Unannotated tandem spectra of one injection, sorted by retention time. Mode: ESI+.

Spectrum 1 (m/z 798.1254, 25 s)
623.031 = 2
622.028 = 22
178.106 = 3
177.103 = 21
161.081 = 10
160.076 = 100

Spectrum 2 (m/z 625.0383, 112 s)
623.033 = 17
622.031 = 100
558.017 = 4
541.009 = 1
540.008 = 11
477.991 = 4
475.994 = 3
455.989 = 2
415.974 = 2
413.978 = 2
393.972 = 2
331.954 = 1

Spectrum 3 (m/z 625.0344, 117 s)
623.033 = 17
622.030 = 100
558.018 = 4
541.009 = 2
540.007 = 10
477.990 = 4
475.996 = 2
455.988 = 2
415.973 = 2
413.978 = 2
393.972 = 2
331.954 = 1

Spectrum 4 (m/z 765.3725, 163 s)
765.370 = 100
756.373 = 4
745.387 = 6
739.959 = 4
721.959 = 5
715.837 = 10
687.330 = 5
652.816 = 9
652.315 = 11
651.812 = 17
493.252 = 6
488.286 = 5
436.230 = 6
408.236 = 10
365.195 = 17
338.204 = 4
337.200 = 18
266.126 = 6
209.105 = 9
181.109 = 8
175.118 = 7
110.072 = 11

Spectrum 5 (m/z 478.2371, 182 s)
415.168 = 15
244.133 = 16
240.133 = 25
215.140 = 28
213.086 = 27
201.090 = 15
177.115 = 20
133.086 = 18
130.104 = 18
129.103 = 100
120.082 = 18
86.094 = 19
84.082 = 22

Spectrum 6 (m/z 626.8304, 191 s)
625.037 = 16
624.037 = 100
623.033 = 49
622.028 = 5
573.346 = 2
560.024 = 5
559.023 = 3
542.012 = 9
541.010 = 9
540.007 = 4
457.984 = 2
393.969 = 2
334.141 = 2
304.154 = 2
237.124 = 10
199.107 = 2
136.077 = 3
129.102 = 3
120.082 = 2
86.097 = 2

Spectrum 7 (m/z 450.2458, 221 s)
450.244 = 100
447.738 = 9
447.234 = 27
218.102 = 6
133.085 = 6

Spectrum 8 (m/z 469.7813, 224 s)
133.087 = 100
120.080 = 87

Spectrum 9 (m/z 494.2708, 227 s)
494.271 = 100
491.764 = 16
491.262 = 18
129.100 = 5

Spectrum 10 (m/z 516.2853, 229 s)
516.284 = 100
514.283 = 3
513.779 = 6
513.275 = 8
144.080 = 2
133.085 = 3

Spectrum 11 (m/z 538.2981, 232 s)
538.298 = 100
536.293 = 3
535.790 = 5
535.289 = 6
177.111 = 3
144.078 = 2
133.087 = 3

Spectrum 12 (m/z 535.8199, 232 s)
144.078 = 76
133.087 = 97
129.101 = 100
115.088 = 65

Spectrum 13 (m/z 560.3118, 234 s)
560.311 = 100
558.809 = 1
558.302 = 1
557.808 = 4
557.304 = 5
221.136 = 1
144.079 = 1
133.085 = 3
129.103 = 3
120.083 = 1

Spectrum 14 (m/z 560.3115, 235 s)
560.313 = 100
558.313 = 6
557.804 = 7
557.289 = 7
177.114 = 10
136.077 = 5
133.086 = 13
129.104 = 7
124.089 = 5
120.080 = 9
110.071 = 5
102.067 = 7
89.060 = 18

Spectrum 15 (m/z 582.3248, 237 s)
582.324 = 100
580.320 = 3
579.818 = 7
579.313 = 7
558.018 = 3
177.112 = 3
166.088 = 3
144.077 = 4
133.085 = 8
129.104 = 8
120.080 = 3
89.060 = 3
84.083 = 3

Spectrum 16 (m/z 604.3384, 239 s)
604.337 = 100
602.333 = 3
601.830 = 4
601.327 = 6
226.156 = 2
188.103 = 2
177.112 = 4
166.092 = 3
144.076 = 4
136.078 = 2
133.086 = 3
129.100 = 3
120.082 = 3
102.053 = 1
89.061 = 3
84.079 = 2

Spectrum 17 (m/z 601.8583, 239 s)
177.113 = 78
144.072 = 24
136.074 = 28
133.086 = 100
129.103 = 74
120.082 = 47
110.068 = 38
102.057 = 33
89.065 = 29
86.098 = 31

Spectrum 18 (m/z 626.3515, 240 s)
626.349 = 39
624.034 = 27
623.839 = 2
623.344 = 3
623.032 = 100
622.027 = 4
560.019 = 1
559.017 = 3
542.010 = 3
541.009 = 10
540.007 = 3
479.993 = 1
478.996 = 3
477.988 = 2
476.998 = 2
456.989 = 2
413.977 = 2
394.973 = 2
393.974 = 2
144.076 = 1
129.103 = 2

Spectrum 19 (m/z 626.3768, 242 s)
624.035 = 26
623.033 = 100
622.029 = 4
559.018 = 5
542.014 = 3
541.009 = 11
540.008 = 2
478.993 = 4
477.992 = 1
477.002 = 1
475.998 = 1
456.991 = 2
413.974 = 1
394.972 = 2
393.972 = 2
331.953 = 1
287.945 = 1
133.086 = 3
129.103 = 1
110.071 = 1
102.069 = 2
89.060 = 3

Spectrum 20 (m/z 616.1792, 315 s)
616.178 = 100
614.183 = 5
602.033 = 1
559.171 = 2
558.167 = 13
558.018 = 5
557.164 = 32
555.168 = 3
540.009 = 13
477.994 = 4
475.996 = 3
457.984 = 1
455.988 = 2
415.971 = 2
413.980 = 2
393.969 = 2
354.935 = 1
331.954 = 1
289.945 = 1
245.936 = 2
133.087 = 2
120.081 = 1

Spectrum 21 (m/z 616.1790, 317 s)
616.178 = 100
614.183 = 7
559.170 = 3
558.169 = 12
558.012 = 1
557.165 = 39
556.171 = 1
555.171 = 3
544.153 = 1
543.149 = 1
540.008 = 3
499.155 = 1
498.153 = 3
477.986 = 1
475.996 = 1
455.989 = 1
415.965 = 1
413.979 = 1
393.970 = 1
331.952 = 1

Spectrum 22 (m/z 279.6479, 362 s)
240.098 = 10
228.979 = 8
216.981 = 13
210.968 = 15
198.968 = 36
192.959 = 13
190.962 = 9
184.074 = 100
180.957 = 34
172.954 = 13
166.065 = 12
162.947 = 38
154.941 = 26
149.013 = 9
136.931 = 48
131.002 = 29
124.999 = 46
118.920 = 25
112.992 = 39
104.107 = 68
98.980 = 10
86.098 = 19

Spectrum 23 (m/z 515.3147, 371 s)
515.311 = 9
486.280 = 3
485.775 = 7
479.335 = 5
478.329 = 14
478.266 = 4
460.253 = 15
459.249 = 100
449.199 = 5
415.224 = 3
334.961 = 3
314.279 = 5
313.274 = 30
240.100 = 4
212.052 = 3
198.969 = 3
184.074 = 7
180.956 = 3
162.947 = 4
146.982 = 20
104.107 = 58
86.097 = 8

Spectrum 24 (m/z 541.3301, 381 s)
511.805 = 7
504.347 = 6
486.270 = 13
485.268 = 100
340.301 = 4
339.291 = 19
198.968 = 5
184.073 = 5
146.981 = 21
104.108 = 29
86.099 = 9

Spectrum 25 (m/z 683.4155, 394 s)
683.409 = 100
681.407 = 3
680.903 = 5
680.402 = 7
407.204 = 3
291.233 = 4
247.208 = 3
232.137 = 2
209.114 = 2
177.112 = 3
166.092 = 2
147.081 = 3
144.079 = 3
133.086 = 6
121.066 = 3

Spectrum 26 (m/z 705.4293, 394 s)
705.424 = 100
702.915 = 6
702.407 = 5
644.009 = 8
639.380 = 5
495.266 = 5
291.239 = 4
248.213 = 4
247.205 = 4
177.110 = 5
144.076 = 6
133.086 = 9
89.058 = 8

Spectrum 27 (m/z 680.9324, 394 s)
451.231 = 37
291.232 = 49
247.203 = 56
177.113 = 59
166.095 = 44
133.087 = 100
111.074 = 43
89.059 = 70

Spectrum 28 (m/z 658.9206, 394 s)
188.100 = 56
177.113 = 88
166.090 = 100
165.091 = 50
144.075 = 52
133.088 = 62
121.067 = 85
89.061 = 97

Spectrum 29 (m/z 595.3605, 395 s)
595.356 = 100
593.353 = 6
592.848 = 10
592.348 = 12
520.287 = 4
451.228 = 4
144.079 = 4
89.060 = 6

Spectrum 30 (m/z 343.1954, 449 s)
343.196 = 100
287.170 = 2
264.102 = 2
263.093 = 2
234.038 = 2
223.067 = 3
211.066 = 3
205.051 = 2
201.043 = 2
183.031 = 2
166.031 = 2
153.022 = 2
151.004 = 2

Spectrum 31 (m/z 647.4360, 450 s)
645.418 = 2
365.208 = 1
362.209 = 7
361.206 = 25
349.212 = 3
347.189 = 2
345.201 = 4
344.199 = 22
343.195 = 100
327.215 = 2

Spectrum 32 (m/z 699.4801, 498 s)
699.479 = 100
99.083 = 5

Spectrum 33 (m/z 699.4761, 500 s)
699.475 = 100
621.428 = 5
447.298 = 7
175.134 = 4

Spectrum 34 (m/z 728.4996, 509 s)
728.500 = 100
725.533 = 9
621.421 = 4
447.294 = 6
186.125 = 5
117.088 = 5

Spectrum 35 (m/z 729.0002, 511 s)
729.500 = 44
729.003 = 69
728.499 = 100

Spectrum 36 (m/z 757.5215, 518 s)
757.519 = 100
621.420 = 6
563.383 = 4
447.289 = 4
389.251 = 4
215.148 = 4
117.094 = 6

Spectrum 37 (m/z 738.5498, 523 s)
738.549 = 100
184.075 = 2

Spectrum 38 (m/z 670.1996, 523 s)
622.017 = 3
470.107 = 8
469.106 = 10
468.106 = 56
467.115 = 17
466.111 = 100
281.038 = 4
261.032 = 3
173.115 = 3
172.116 = 14
128.144 = 4
116.052 = 4

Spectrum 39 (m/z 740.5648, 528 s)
740.564 = 100
738.550 = 14

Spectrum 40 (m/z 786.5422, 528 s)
786.539 = 100
727.580 = 4
389.252 = 4
184.075 = 14

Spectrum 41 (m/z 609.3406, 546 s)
609.340 = 100
607.404 = 4

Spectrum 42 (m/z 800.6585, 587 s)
798.537 = 4
784.660 = 5
783.655 = 6
782.656 = 14
621.600 = 14
620.597 = 22
604.599 = 13
603.591 = 15
602.588 = 47
591.593 = 6
590.589 = 14
338.337 = 4
282.279 = 12
265.272 = 19
264.269 = 100
252.268 = 21
247.242 = 6
236.235 = 8
184.075 = 6

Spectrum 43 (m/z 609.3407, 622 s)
609.341 = 100
278.281 = 3

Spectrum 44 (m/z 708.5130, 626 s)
706.477 = 5
665.461 = 9
664.454 = 40
663.453 = 81
643.528 = 9
609.401 = 13
608.396 = 41
607.391 = 90
553.337 = 9
552.331 = 46
551.329 = 100
497.281 = 8
496.275 = 24
495.265 = 56
439.201 = 13

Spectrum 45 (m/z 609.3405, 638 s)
609.339 = 100
607.518 = 8

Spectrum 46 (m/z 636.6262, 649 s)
634.464 = 3
619.621 = 6
618.619 = 9
283.278 = 4
282.281 = 20
268.261 = 3
265.272 = 17
264.269 = 100
253.272 = 3
252.269 = 11
250.256 = 5
226.955 = 4

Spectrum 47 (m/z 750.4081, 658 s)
750.403 = 1
713.387 = 4
712.385 = 15
711.381 = 52
710.384 = 46
709.381 = 100
693.347 = 2
216.924 = 2

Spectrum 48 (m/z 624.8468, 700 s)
623.032 = 16
622.029 = 100
621.422 = 1
559.023 = 1
558.018 = 3
541.005 = 1
540.008 = 11
478.993 = 1
477.991 = 4
475.994 = 2
455.988 = 2
415.966 = 1
413.973 = 2
393.971 = 2
351.959 = 1
331.950 = 1
226.950 = 4
218.919 = 1
216.922 = 4
158.964 = 5
90.978 = 2

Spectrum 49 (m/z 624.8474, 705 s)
623.034 = 17
622.030 = 100
558.019 = 4
541.007 = 2
540.007 = 13
477.986 = 4
475.996 = 2
457.987 = 1
455.995 = 2
415.972 = 1
413.975 = 2
393.974 = 2
331.954 = 2
294.940 = 2
291.942 = 1
226.951 = 5
218.918 = 1
216.923 = 5
158.963 = 3
90.978 = 2

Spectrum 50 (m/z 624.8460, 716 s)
623.033 = 18
622.029 = 100
558.015 = 4
541.006 = 2
540.007 = 10
477.990 = 5
475.996 = 4
455.986 = 3
413.981 = 1
393.971 = 2
333.949 = 1
331.957 = 1
290.925 = 1
226.951 = 5
218.920 = 1
216.923 = 3
158.965 = 4
80.949 = 2

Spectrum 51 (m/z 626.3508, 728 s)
626.351 = 100
624.678 = 7
624.345 = 6
624.034 = 29
623.034 = 95
622.023 = 7
605.991 = 3
581.989 = 6
581.314 = 6
560.308 = 4
559.027 = 3
541.007 = 9
478.983 = 4
477.991 = 3
393.975 = 3
216.925 = 6
184.889 = 4
158.962 = 6
144.076 = 4
133.086 = 5
89.062 = 3
80.951 = 3

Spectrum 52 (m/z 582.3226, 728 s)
582.322 = 100
580.657 = 6
579.661 = 10
557.314 = 8
516.289 = 7
252.886 = 6
242.847 = 7
144.077 = 6
133.086 = 5

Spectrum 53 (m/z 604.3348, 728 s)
604.337 = 100
602.334 = 15
602.008 = 23
601.673 = 23
601.329 = 41
601.009 = 6
586.651 = 6
581.980 = 8
581.650 = 7
581.311 = 12
557.644 = 13
557.307 = 17

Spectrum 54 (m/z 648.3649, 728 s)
648.364 = 100
646.845 = 8
646.360 = 13
646.029 = 19
645.695 = 38
645.362 = 39
645.019 = 9
630.699 = 5
625.676 = 12
625.342 = 13
602.005 = 10
601.670 = 5
601.332 = 12
596.003 = 8
581.979 = 5
284.815 = 5
249.917 = 10
242.838 = 5
226.950 = 6
216.924 = 8
158.964 = 5
133.083 = 5

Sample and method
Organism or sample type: Homo sapiens
Mass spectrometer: impact
Material: intestinal biopsy
Clinical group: inflammatory bowel disease
